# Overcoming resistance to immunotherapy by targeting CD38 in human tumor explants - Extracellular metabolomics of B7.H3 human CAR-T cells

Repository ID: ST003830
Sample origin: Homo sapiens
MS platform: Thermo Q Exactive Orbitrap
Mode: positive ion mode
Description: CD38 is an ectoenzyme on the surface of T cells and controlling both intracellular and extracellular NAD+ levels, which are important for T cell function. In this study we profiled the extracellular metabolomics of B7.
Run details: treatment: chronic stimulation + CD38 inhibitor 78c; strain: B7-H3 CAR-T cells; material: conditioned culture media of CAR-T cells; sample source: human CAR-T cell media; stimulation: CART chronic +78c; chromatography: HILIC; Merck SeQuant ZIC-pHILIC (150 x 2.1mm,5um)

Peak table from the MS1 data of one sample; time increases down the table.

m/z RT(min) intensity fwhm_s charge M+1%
168.085 3.57 7.0e5 14 - -
186.090 3.57 6.3e5 16 - -
137.046 3.59 3.2e6 16 1 7
151.061 3.59 1.8e6 7 - -
200.103 3.59 9.7e5 15 - -
233.092 3.59 6.3e5 23 - -
305.086 3.59 5.2e5 17 - -
96.068 3.59 3.4e5 17 - -
187.060 3.61 2.6e6 15 - -
127.093 3.61 1.9e6 16 - -
129.091 3.61 1.3e6 15 - -
268.082 3.61 8.6e5 15 - -
169.050 3.61 7.1e5 15 - -
251.055 3.61 6.1e5 19 - -
150.066 3.61 5.0e5 15 - -
399.128 3.61 4.9e5 16 - -
120.044 3.61 4.5e5 21 - -
208.061 3.61 3.3e5 27 - -
127.083 3.63 3.5e6 12 - -
242.114 3.63 2.8e6 36 - -
285.108 3.63 1.6e6 17 - -
127.078 3.63 7.5e5 19 - -
127.097 3.63 7.5e5 14 - -
127.070 3.63 6.0e5 14 - -
248.077 3.63 5.4e5 10 - -
127.073 3.63 5.3e5 14 - -
170.098 3.63 4.5e5 16 - -
328.120 3.63 3.5e5 9 - -
202.071 3.65 1.7e6 29 - -
245.066 3.65 1.7e6 13 - -
121.040 3.65 1.5e6 20 - -
171.093 3.65 1.3e6 16 - -
146.027 3.65 1.2e6 22 - -
184.061 3.65 1.2e6 14 - -
127.094 3.65 8.3e5 16 - -
142.086 3.65 7.0e5 44 - -
112.112 3.65 6.0e5 54 - -
205.064 3.65 5.8e5 23 - -
127.076 3.65 4.7e5 22 - -
145.072 3.67 2.7e6 14 - -
214.071 3.67 2.4e6 17 - -
229.118 3.67 1.4e6 20 - -
170.021 3.67 8.6e5 10 - -
150.103 3.67 7.9e5 19 - -
378.149 3.67 6.7e5 24 - -
193.109 3.67 6.5e5 27 - -
376.143 3.67 5.4e5 22 - -
362.152 3.67 4.8e5 14 - -
74.097 3.67 4.5e5 39 - -
73.040 3.67 4.3e5 15 - -
127.099 3.67 4.2e5 14 - -
227.055 3.67 4.2e5 17 - -
392.288 3.67 3.7e5 29 - -
103.050 3.67 3.3e5 12 - -
274.055 3.69 3.7e6 16 1 7
151.062 3.69 3.6e6 19 1 13
136.087 3.69 1.8e6 20 - -
111.055 3.69 1.8e6 20 - -
195.077 3.69 1.8e6 30 - -
118.123 3.69 1.4e6 17 - -
283.104 3.69 1.3e6 20 - -
139.050 3.69 1.3e6 23 - -
182.045 3.69 1.1e6 12 - -
127.125 3.69 1.1e6 20 - -
187.225 3.69 6.6e5 45 - -
111.092 3.69 6.3e5 21 - -
102.066 3.69 6.3e5 15 - -
173.089 3.69 5.5e5 8 - -
170.107 3.69 4.5e5 19 - -
138.019 3.69 4.5e5 15 - -
129.102 3.69 4.1e5 24 - -
208.119 3.69 4.1e5 16 - -
170.072 3.71 1.7e6 20 - -
138.066 3.71 7.5e5 19 - -
165.066 3.71 5.4e5 37 - -
233.077 3.71 3.4e5 9 - -
116.046 3.73 8.0e5 13 - -
106.065 3.73 4.8e5 14 - -
86.060 3.75 2.4e6 17 - -
81.045 3.75 1.3e6 95 - -
99.055 3.75 1.1e6 15 - -
273.059 3.75 9.4e5 15 - -
195.081 3.75 7.8e5 17 - -
215.103 3.77 3.2e6 37 1 15
346.144 3.77 1.8e6 12 - -
384.129 3.77 1.2e6 34 - -
131.034 3.79 1.9e6 14 - -
235.069 3.79 7.1e5 13 - -
214.088 3.79 6.2e5 12 - -
308.094 3.80 3.3e6 10 1 19
73.076 3.80 2.1e6 9 - -
193.098 3.80 4.0e5 21 - -
153.077 3.80 3.6e5 38 - -
231.098 3.82 2.7e6 23 - -
153.066 3.82 1.4e6 42 - -
162.055 3.82 1.0e6 13 - -
307.097 3.82 9.5e5 10 - -
118.065 3.82 6.9e5 19 - -
155.107 3.82 4.7e5 136 - -
234.159 3.82 3.7e5 13 - -
